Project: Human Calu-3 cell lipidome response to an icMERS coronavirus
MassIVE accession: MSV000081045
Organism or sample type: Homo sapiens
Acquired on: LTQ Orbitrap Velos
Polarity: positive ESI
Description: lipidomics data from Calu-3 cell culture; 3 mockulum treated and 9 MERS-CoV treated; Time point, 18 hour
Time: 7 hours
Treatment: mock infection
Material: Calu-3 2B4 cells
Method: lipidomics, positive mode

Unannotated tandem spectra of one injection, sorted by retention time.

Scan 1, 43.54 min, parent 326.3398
{"peak_list": {"74.081": 1, "174.999": 1, "241.123": 2, "250.970": 11, "265.937": 4, "267.109": 5, "268.205": 1, "269.223": 2, "284.216": 2, "290.257": 1, "291.337": 2, "308.230": 13, "309.372": 7, "326.343": 100}}

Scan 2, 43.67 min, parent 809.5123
{"peak_list": {"125.000": 5, "167.978": 7, "184.073": 100, "185.077": 9, "230.225": 4, "332.745": 4, "383.993": 4, "466.435": 3, "520.062": 4, "565.342": 4, "613.612": 3, "755.120": 5}}

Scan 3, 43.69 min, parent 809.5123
{"peak_list": {"184.029": 14, "549.594": 22, "623.660": 16, "624.680": 54, "626.768": 9, "724.391": 11, "725.377": 9, "749.755": 10, "750.540": 30, "751.666": 35, "767.903": 7, "774.737": 11, "791.593": 100, "792.545": 19}}

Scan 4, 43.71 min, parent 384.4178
{"peak_list": {"102.982": 10, "174.994": 8, "212.131": 100, "213.247": 8, "216.178": 8, "311.306": 8, "323.359": 8, "324.180": 7, "337.291": 11, "342.275": 4, "352.345": 8, "356.326": 5, "366.359": 82, "367.347": 21}}

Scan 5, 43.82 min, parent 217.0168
{"peak_list": {"111.006": 4, "128.988": 6, "130.156": 6, "135.068": 5, "147.070": 11, "149.161": 3, "154.963": 42, "156.999": 100, "161.036": 4, "173.012": 53, "175.966": 8, "189.116": 5, "198.100": 6, "198.982": 38}}

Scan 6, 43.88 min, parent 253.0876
{"peak_list": {"59.069": 40, "137.092": 6, "138.045": 7, "151.168": 8, "175.072": 7, "177.068": 6, "193.005": 55, "195.001": 86, "196.114": 25, "207.244": 5, "210.969": 73, "217.229": 17, "235.144": 100, "236.272": 30}}

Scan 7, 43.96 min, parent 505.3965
{"peak_list": {"281.224": 5, "321.109": 6, "379.409": 6, "401.209": 5, "407.320": 15, "417.424": 6, "433.506": 5, "445.344": 25, "447.466": 14, "469.555": 5, "487.376": 100, "488.396": 38, "496.407": 7, "497.159": 20}}

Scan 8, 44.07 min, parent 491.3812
{"peak_list": {"154.931": 6, "195.050": 6, "403.202": 11, "417.358": 9, "419.266": 7, "431.325": 23, "433.516": 11, "435.443": 10, "450.022": 6, "455.268": 14, "461.374": 7, "473.411": 100, "474.366": 23, "482.967": 11}}

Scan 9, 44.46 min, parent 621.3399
{"peak_list": {"160.980": 6, "225.045": 17, "229.077": 10, "239.042": 20, "271.209": 9, "279.169": 5, "335.171": 15, "337.239": 15, "415.230": 100, "416.238": 11, "433.231": 8, "509.257": 33, "565.308": 91, "603.663": 7}}

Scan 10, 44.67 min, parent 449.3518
{"peak_list": {"85.048": 43, "99.030": 17, "100.027": 14, "141.023": 61, "142.025": 48, "289.026": 19, "290.156": 48, "291.109": 31, "307.153": 23, "308.165": 78, "309.141": 100, "391.422": 15, "431.384": 91, "432.340": 16}}

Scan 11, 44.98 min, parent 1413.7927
{"peak_list": {"696.423": 28, "901.735": 26, "1266.956": 100, "1267.863": 80, "1268.869": 27}}

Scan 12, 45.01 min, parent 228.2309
{"peak_list": {"87.977": 30, "116.046": 7, "128.082": 36, "144.076": 10, "152.999": 6, "168.056": 69, "170.091": 26, "184.983": 6, "186.058": 35, "192.122": 15, "193.118": 29, "210.105": 100, "211.087": 53, "213.062": 6}}

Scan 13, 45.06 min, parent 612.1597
{"peak_list": {"147.065": 43, "149.044": 82, "207.031": 7, "221.084": 17, "223.063": 54, "225.043": 10, "281.050": 85, "285.010": 7, "299.060": 39, "341.018": 12, "355.069": 100, "400.983": 37, "418.994": 9, "475.002": 28}}

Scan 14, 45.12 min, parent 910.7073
{"peak_list": {"282.988": 11, "283.968": 12, "285.046": 15, "627.681": 13, "628.602": 11, "648.614": 21, "649.601": 38, "650.582": 100, "651.685": 11, "725.647": 9, "825.330": 14, "852.734": 11, "892.474": 18, "893.409": 15}}

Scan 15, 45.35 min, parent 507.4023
{"peak_list": {"224.945": 4, "253.042": 3, "409.392": 4, "425.471": 3, "435.444": 4, "447.373": 17, "448.322": 11, "449.418": 9, "451.334": 5, "461.527": 6, "471.412": 4, "488.505": 4, "489.449": 100, "490.426": 33}}

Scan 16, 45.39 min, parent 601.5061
{"peak_list": {"203.243": 4, "204.193": 3, "269.275": 3, "270.229": 6, "271.315": 4, "313.291": 55, "314.292": 100, "315.300": 58, "319.344": 3, "344.343": 2, "368.396": 2, "543.496": 2, "583.609": 8, "584.518": 2}}

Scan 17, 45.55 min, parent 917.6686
{"peak_list": {"469.401": 57, "470.405": 100, "471.397": 56, "899.717": 2}}

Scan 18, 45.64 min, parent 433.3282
{"peak_list": {"85.047": 25, "99.063": 15, "126.998": 42, "141.023": 56, "148.948": 76, "275.095": 100, "289.050": 99, "293.189": 16, "307.148": 17, "320.942": 11, "322.963": 6, "375.385": 3, "415.416": 20, "416.356": 12}}

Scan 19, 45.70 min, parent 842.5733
{"peak_list": {"146.982": 6, "149.168": 4, "184.073": 51, "250.252": 15, "262.252": 100, "280.262": 9, "393.035": 6, "420.685": 5, "463.224": 4, "518.491": 9, "528.726": 4, "612.237": 4, "631.440": 5, "803.366": 4}}

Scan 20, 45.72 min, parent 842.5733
{"peak_list": {"183.944": 18, "262.189": 76, "438.239": 14, "463.292": 27, "500.562": 100, "502.557": 19, "518.589": 99, "622.504": 32, "657.668": 18, "662.545": 24, "680.600": 97, "702.527": 13, "783.521": 19, "824.603": 70}}

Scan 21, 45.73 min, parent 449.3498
{"peak_list": {"85.052": 39, "86.045": 19, "99.025": 27, "100.026": 17, "141.021": 100, "142.060": 71, "143.021": 21, "289.155": 37, "290.139": 83, "291.109": 79, "307.162": 11, "308.132": 39, "309.156": 52, "431.394": 25}}

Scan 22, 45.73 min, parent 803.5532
{"peak_list": {"184.073": 31, "185.076": 3, "219.174": 100, "220.177": 76, "221.180": 16}}

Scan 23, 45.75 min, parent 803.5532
{"peak_list": {"203.110": 9, "204.136": 4, "219.163": 100, "220.149": 81, "221.132": 21, "561.379": 2, "729.741": 4, "730.529": 9, "785.015": 5, "785.984": 16, "786.602": 30}}

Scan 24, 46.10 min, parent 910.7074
{"peak_list": {"283.022": 29, "283.975": 15, "285.038": 12, "474.203": 76, "648.607": 62, "649.684": 78, "650.576": 100, "651.713": 18, "668.621": 12, "691.296": 14, "692.442": 48, "693.447": 16, "892.637": 15, "893.798": 29}}

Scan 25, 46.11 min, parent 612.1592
{"peak_list": {"135.080": 7, "149.044": 4, "179.106": 3, "207.032": 11, "223.063": 67, "225.042": 14, "266.997": 7, "281.050": 82, "285.009": 8, "297.081": 6, "299.061": 35, "311.294": 100, "355.069": 91}}

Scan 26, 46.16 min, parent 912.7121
{"peak_list": {"632.389": 40, "649.786": 20, "650.516": 10, "651.661": 19, "652.680": 100, "653.642": 10, "694.367": 31, "724.714": 13, "793.640": 23, "825.636": 9, "852.682": 18, "853.558": 10, "894.723": 38, "895.828": 9}}

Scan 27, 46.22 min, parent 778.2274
{"peak_list": {"183.988": 72, "355.144": 11, "371.056": 11, "372.110": 11, "373.036": 17, "429.052": 12, "431.135": 16, "445.203": 13, "447.159": 17, "503.160": 17, "504.175": 16, "505.130": 39, "743.069": 100, "759.774": 15}}

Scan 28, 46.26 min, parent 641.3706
{"peak_list": {"195.001": 14, "341.355": 5, "353.273": 6, "469.524": 10, "495.600": 9, "511.430": 6, "517.424": 100, "540.608": 6, "581.241": 7, "583.509": 9, "584.772": 8, "599.472": 7, "623.546": 39, "624.517": 37}}

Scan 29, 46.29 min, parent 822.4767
{"peak_list": {"107.043": 6, "120.966": 17, "174.015": 7, "184.073": 100, "219.174": 16, "229.284": 7, "339.285": 17, "340.296": 10, "386.175": 13, "406.500": 6, "604.336": 10, "653.276": 7, "760.821": 8, "777.886": 6}}

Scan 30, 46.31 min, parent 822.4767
{"peak_list": {"184.032": 10, "459.350": 19, "460.292": 20, "483.338": 16, "484.289": 27, "510.305": 11, "604.472": 40, "623.579": 100, "637.697": 9, "734.533": 10, "762.543": 18, "763.541": 21, "766.488": 15, "804.659": 20}}

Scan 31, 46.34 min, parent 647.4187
{"peak_list": {"479.234": 6, "535.296": 53, "591.358": 100, "647.421": 86}}

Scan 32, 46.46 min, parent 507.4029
{"peak_list": {"109.101": 4, "123.117": 4, "151.148": 4, "164.107": 5, "180.155": 3, "225.008": 3, "301.059": 3, "336.362": 5, "390.408": 4, "462.003": 3, "471.451": 3, "472.450": 10, "489.476": 100, "490.492": 20}}

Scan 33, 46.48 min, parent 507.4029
{"peak_list": {"253.170": 2, "447.462": 4, "449.801": 3, "451.365": 2, "471.696": 2, "472.544": 4, "489.531": 100, "490.541": 20}}

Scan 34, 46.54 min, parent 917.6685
{"peak_list": {"469.344": 57, "470.349": 100, "471.337": 57}}

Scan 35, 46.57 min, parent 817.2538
{"peak_list": {"120.941": 4, "184.073": 100, "185.076": 8, "198.973": 5, "215.823": 4, "219.175": 7, "220.052": 3, "283.018": 7, "461.202": 14, "463.217": 21, "513.720": 3, "535.510": 3, "624.118": 3, "658.191": 4}}

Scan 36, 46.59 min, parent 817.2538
{"peak_list": {"184.023": 57, "219.036": 35, "461.248": 87, "463.188": 98, "535.648": 26, "576.250": 62, "632.457": 46, "688.554": 22, "743.472": 73, "744.519": 84, "757.667": 36, "759.725": 26, "799.706": 100, "800.773": 53}}

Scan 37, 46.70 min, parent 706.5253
{"peak_list": {"184.010": 100, "184.987": 28, "185.996": 10}}

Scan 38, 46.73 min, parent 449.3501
{"peak_list": {"85.029": 31, "86.090": 14, "98.997": 25, "100.032": 14, "141.043": 81, "142.041": 60, "143.036": 17, "148.939": 7, "289.089": 40, "290.149": 100, "291.107": 100, "308.172": 16, "309.179": 24, "431.406": 23}}

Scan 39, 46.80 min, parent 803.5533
{"peak_list": {"125.000": 3, "184.073": 100, "185.077": 9, "214.899": 2, "219.174": 36, "220.177": 23, "221.180": 6, "248.274": 2, "485.088": 2, "803.561": 3}}

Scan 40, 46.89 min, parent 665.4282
{"peak_list": {"146.982": 7, "149.059": 5, "184.072": 4, "217.017": 5, "439.201": 7, "479.233": 17, "495.266": 5, "497.240": 41, "535.296": 61, "540.477": 7, "541.477": 34, "553.304": 18, "591.357": 72, "647.420": 100}}

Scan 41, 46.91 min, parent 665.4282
{"peak_list": {"541.518": 3, "553.299": 3, "591.378": 12, "609.364": 35, "647.423": 100, "648.041": 4}}

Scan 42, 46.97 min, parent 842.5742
{"peak_list": {"393.131": 19, "487.323": 32, "657.694": 32, "726.652": 13, "741.584": 100, "742.549": 11, "757.621": 10, "767.597": 9, "768.534": 25, "769.461": 9, "782.718": 10, "783.731": 17, "824.549": 27, "825.627": 16}}

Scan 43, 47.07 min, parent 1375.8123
{"peak_list": {"512.074": 50, "583.683": 77, "737.434": 71, "846.995": 66, "905.837": 49, "929.803": 51, "965.624": 58, "1015.680": 55, "1081.224": 64, "1154.360": 100, "1200.944": 50, "1213.643": 53, "1230.877": 60, "1257.940": 55}}

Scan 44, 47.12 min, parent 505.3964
{"peak_list": {"238.981": 7, "265.267": 6, "267.193": 7, "401.177": 7, "407.372": 16, "428.363": 8, "434.533": 7, "445.403": 7, "447.542": 15, "469.513": 12, "487.515": 100, "488.472": 37, "489.482": 17, "496.879": 11}}

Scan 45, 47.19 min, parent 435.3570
{"peak_list": {"98.911": 81, "113.020": 16, "171.116": 3, "211.013": 24, "295.248": 2, "319.338": 3, "321.031": 3, "323.135": 100, "324.130": 2, "375.350": 3, "377.439": 6, "399.455": 3, "417.412": 40, "418.322": 5}}

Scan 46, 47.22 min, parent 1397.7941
{"peak_list": {"696.365": 18, "697.378": 17, "885.813": 18, "1250.918": 100, "1251.909": 52}}

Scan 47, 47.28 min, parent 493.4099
{"peak_list": {"282.264": 3, "293.342": 3, "371.219": 2, "391.902": 4, "433.441": 7, "435.352": 3, "447.218": 20, "448.323": 100, "449.467": 4, "457.480": 5, "475.434": 60, "476.451": 23, "484.887": 4}}

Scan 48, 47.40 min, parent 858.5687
{"peak_list": {"183.156": 3, "184.073": 100, "207.998": 13, "283.018": 18, "315.785": 3, "369.855": 4, "381.373": 3, "441.283": 3, "521.227": 3, "547.591": 3, "626.396": 3, "675.528": 7, "712.054": 3, "789.187": 3}}

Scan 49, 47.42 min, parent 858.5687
{"peak_list": {"184.036": 55, "282.996": 30, "503.302": 33, "598.739": 34, "616.690": 19, "659.140": 17, "659.767": 53, "673.762": 100, "753.680": 16, "771.597": 42, "799.689": 72, "800.797": 29, "840.727": 96, "841.622": 21}}

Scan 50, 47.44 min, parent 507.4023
{"peak_list": {"225.014": 3, "349.290": 5, "433.436": 5, "434.909": 4, "445.476": 3, "447.393": 16, "448.370": 4, "449.758": 8, "451.317": 6, "461.536": 6, "462.480": 5, "471.493": 11, "489.453": 100, "490.489": 14}}

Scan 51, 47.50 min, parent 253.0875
{"peak_list": {"59.028": 59, "138.049": 16, "151.047": 9, "169.073": 14, "175.046": 7, "177.033": 8, "178.155": 8, "192.969": 62, "194.964": 86, "196.115": 34, "211.033": 100, "217.169": 23, "235.214": 81, "236.185": 33}}

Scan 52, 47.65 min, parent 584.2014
{"peak_list": {"163.060": 2, "237.079": 100, "238.079": 33, "239.076": 57, "311.097": 6, "312.098": 3, "313.095": 6}}

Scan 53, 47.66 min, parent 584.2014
{"peak_list": {"237.028": 21, "238.025": 8, "239.038": 15, "311.075": 2, "313.099": 3, "373.104": 5, "534.331": 9, "535.184": 100}}

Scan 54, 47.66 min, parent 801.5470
{"peak_list": {"146.981": 4, "184.073": 45, "185.076": 3, "218.021": 2, "219.174": 100, "618.453": 11}}

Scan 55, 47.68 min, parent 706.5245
{"peak_list": {"124.999": 3, "184.073": 100, "185.076": 25, "186.077": 11}}

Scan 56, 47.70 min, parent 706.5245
{"peak_list": {"184.047": 100, "185.022": 26, "186.051": 10, "470.441": 2, "688.709": 2}}

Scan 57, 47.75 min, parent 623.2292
{"peak_list": {"434.386": 8, "491.519": 10, "510.161": 17, "511.267": 12, "563.622": 17, "564.634": 9, "565.641": 13, "566.408": 21, "567.378": 100, "577.559": 7, "587.620": 9, "604.590": 36, "605.623": 72, "606.600": 8}}

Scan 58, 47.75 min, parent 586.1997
{"peak_list": {"237.079": 69, "238.079": 39, "239.075": 100, "240.076": 25, "241.071": 17, "311.097": 2, "313.094": 8, "314.094": 2, "315.092": 4}}

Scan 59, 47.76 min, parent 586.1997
{"peak_list": {"237.043": 11, "238.058": 7, "239.049": 20, "240.048": 5, "241.064": 4, "313.098": 2, "373.108": 3, "375.144": 3, "535.227": 3, "536.376": 12, "537.204": 100}}

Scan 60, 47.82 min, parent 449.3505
{"peak_list": {"85.021": 32, "99.036": 23, "141.055": 81, "142.052": 64, "143.044": 16, "148.951": 29, "149.936": 23, "150.921": 14, "289.232": 31, "290.148": 100, "291.110": 98, "308.182": 34, "309.165": 42, "431.407": 30}}

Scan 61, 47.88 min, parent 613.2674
{"peak_list": {"239.128": 48, "327.287": 34, "339.991": 24, "594.503": 6, "596.117": 100}}

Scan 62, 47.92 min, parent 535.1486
{"peak_list": {"237.078": 100, "238.061": 39, "239.077": 74, "311.111": 16, "312.120": 10, "313.106": 24, "431.143": 5, "516.526": 3, "517.514": 7}}

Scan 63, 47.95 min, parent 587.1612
{"peak_list": {"237.029": 5, "238.145": 5, "239.059": 18, "240.067": 9, "241.068": 11, "305.357": 3, "315.153": 3, "375.208": 4, "537.275": 5, "538.361": 14, "539.211": 100, "569.679": 3, "570.566": 5}}

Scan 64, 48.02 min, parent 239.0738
{"peak_list": {"124.163": 8, "133.060": 42, "164.154": 10, "165.188": 9, "179.073": 16, "182.153": 23, "183.147": 9, "195.063": 34, "196.102": 85, "197.079": 32, "203.228": 10, "211.083": 10, "221.103": 100, "222.167": 33}}

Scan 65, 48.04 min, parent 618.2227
{"peak_list": {"265.280": 9, "424.278": 10, "529.441": 17, "541.423": 8, "557.482": 14, "558.523": 19, "559.615": 21, "560.623": 12, "562.371": 11, "574.409": 10, "581.553": 17, "599.487": 91, "600.548": 100, "601.465": 33}}

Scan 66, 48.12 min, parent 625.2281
{"peak_list": {"187.094": 2, "201.127": 3, "267.098": 6, "313.325": 3, "339.285": 22, "341.271": 100, "395.354": 3, "537.000": 8, "538.148": 2, "567.491": 3, "569.377": 3, "606.851": 7, "607.703": 7, "608.524": 3}}

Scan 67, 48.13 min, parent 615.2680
{"peak_list": {"221.189": 3, "240.223": 11, "241.285": 9, "270.261": 2, "327.280": 27, "328.299": 32, "329.255": 5, "339.998": 4, "340.987": 6, "342.033": 16, "557.639": 3, "596.465": 9, "597.676": 38, "598.340": 100}}

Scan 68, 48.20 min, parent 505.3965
{"peak_list": {"151.123": 90, "202.857": 100, "328.161": 87, "456.527": 94}}

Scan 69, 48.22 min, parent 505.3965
{"peak_list": {"221.180": 6, "281.130": 6, "283.081": 9, "359.402": 6, "367.397": 9, "407.386": 6, "431.460": 8, "445.434": 17, "446.265": 7, "447.399": 10, "486.500": 14, "487.430": 100, "488.521": 31, "496.999": 26}}

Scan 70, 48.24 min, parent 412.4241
{"peak_list": {"217.064": 13, "218.136": 18, "281.216": 6, "300.350": 37, "301.205": 80, "311.298": 6, "317.322": 6, "338.356": 6, "342.388": 14, "352.313": 21, "353.251": 5, "371.350": 8, "394.361": 100, "395.445": 87}}

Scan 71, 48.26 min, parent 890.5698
{"peak_list": {"99.026": 7, "128.988": 6, "184.071": 7, "268.787": 6, "286.990": 100, "287.993": 15, "305.000": 7, "390.922": 6, "433.732": 5, "463.208": 6, "491.701": 5, "581.504": 6, "730.724": 6, "803.547": 11}}

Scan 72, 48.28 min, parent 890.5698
{"peak_list": {"286.916": 100, "287.927": 12, "483.429": 10, "609.254": 12, "628.657": 8, "631.626": 10, "650.497": 8, "705.729": 16, "793.417": 10, "803.690": 27, "832.525": 14, "845.697": 14, "872.667": 44, "890.568": 82}}

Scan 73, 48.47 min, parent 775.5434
{"peak_list": {"124.999": 2, "184.073": 100, "185.076": 14, "204.887": 2, "339.289": 15, "401.953": 2, "434.291": 2, "461.677": 2, "576.506": 7, "590.520": 3, "685.820": 2}}

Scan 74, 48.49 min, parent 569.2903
{"peak_list": {"401.106": 18, "457.168": 100, "513.230": 15}}

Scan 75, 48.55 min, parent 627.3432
{"peak_list": {"145.102": 29, "203.088": 49, "239.269": 25, "297.254": 32, "313.273": 88, "315.165": 41, "339.287": 81, "341.415": 94, "342.328": 64, "345.389": 33, "371.384": 100, "608.619": 36, "609.532": 64, "610.387": 27}}

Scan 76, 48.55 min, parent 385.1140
{"peak_list": {"147.065": 19, "149.045": 34, "163.060": 37, "167.055": 2, "181.071": 4, "237.079": 3, "267.035": 2, "281.050": 100, "283.030": 2, "297.045": 74, "299.061": 44, "385.116": 25}}

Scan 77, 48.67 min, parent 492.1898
{"peak_list": {"95.085": 37, "105.892": 27, "109.100": 52, "119.012": 31, "141.024": 33, "151.148": 44, "159.194": 32, "177.124": 33, "270.243": 100, "397.338": 36, "422.292": 34, "465.016": 35, "468.790": 37, "474.479": 48}}

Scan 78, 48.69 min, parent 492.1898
{"peak_list": {"270.268": 4, "289.237": 5, "385.061": 26, "404.141": 4, "419.402": 3, "420.515": 6, "432.237": 4, "434.212": 6, "447.331": 100, "457.534": 4, "473.456": 26, "474.478": 50, "475.379": 18, "483.726": 4}}

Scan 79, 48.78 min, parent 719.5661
{"peak_list": {"183.960": 100, "701.611": 17, "719.568": 4}}

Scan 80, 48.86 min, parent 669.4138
{"peak_list": {"295.337": 9, "513.261": 9, "539.528": 8, "545.555": 10, "571.561": 8, "573.030": 7, "593.467": 17, "608.590": 9, "609.595": 14, "611.434": 100, "613.534": 7, "650.782": 14, "651.567": 79, "652.480": 21}}

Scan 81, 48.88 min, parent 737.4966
{"peak_list": {"184.081": 69, "481.304": 12, "482.513": 52, "483.502": 63, "552.457": 49, "595.576": 11, "596.610": 100, "639.541": 47, "643.388": 12, "661.598": 20, "678.628": 41, "679.610": 41, "718.973": 19, "719.748": 92}}

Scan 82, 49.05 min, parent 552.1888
{"peak_list": {"237.079": 6, "239.223": 5, "470.481": 2, "495.330": 3, "496.355": 10, "503.165": 45, "519.230": 3, "533.553": 12, "535.113": 100, "536.098": 2}}

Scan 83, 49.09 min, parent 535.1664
{"peak_list": {"237.056": 3, "311.348": 5, "347.367": 3, "403.392": 3, "435.410": 3, "459.311": 3, "474.552": 5, "475.492": 11, "477.569": 15, "479.179": 12, "503.260": 8, "516.488": 20, "517.482": 100, "518.377": 22}}

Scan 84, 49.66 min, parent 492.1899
{"peak_list": {"221.084": 3, "237.079": 100, "270.242": 4, "311.096": 3, "474.472": 4}}

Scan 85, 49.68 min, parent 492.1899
{"peak_list": {"237.022": 100, "311.078": 8, "371.052": 5, "385.136": 5, "434.479": 3, "447.346": 21, "473.490": 8, "474.439": 19, "475.335": 7}}

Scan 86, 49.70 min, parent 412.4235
{"peak_list": {"217.087": 3, "218.083": 4, "301.157": 9, "338.365": 3, "394.431": 100, "395.364": 14, "412.425": 18}}

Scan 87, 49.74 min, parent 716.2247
{"peak_list": {"149.045": 8, "184.073": 73, "223.063": 15, "225.042": 7, "237.079": 63, "266.998": 15, "281.050": 27, "285.009": 18, "299.061": 13, "341.017": 54, "355.069": 100, "359.028": 29, "371.100": 6, "429.087": 17}}

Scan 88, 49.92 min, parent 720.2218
{"peak_list": {"183.970": 100, "184.949": 20, "185.960": 3, "431.091": 7, "432.089": 3, "433.071": 5, "447.133": 3, "449.185": 2, "671.140": 10, "685.318": 7}}

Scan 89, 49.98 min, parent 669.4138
{"peak_list": {"250.286": 8, "264.191": 4, "295.270": 6, "377.336": 4, "497.358": 4, "575.519": 3, "593.790": 4, "611.449": 100, "613.429": 4, "623.625": 4, "633.523": 7, "650.724": 15, "651.657": 45, "652.558": 4}}

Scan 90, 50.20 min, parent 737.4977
{"peak_list": {"184.073": 100, "185.076": 13, "327.174": 5, "605.375": 2, "639.438": 36}}

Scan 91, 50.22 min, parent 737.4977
{"peak_list": {"183.973": 69, "185.010": 7, "481.289": 3, "552.584": 3, "639.524": 100, "640.129": 3, "679.534": 24, "718.929": 2, "719.630": 3}}
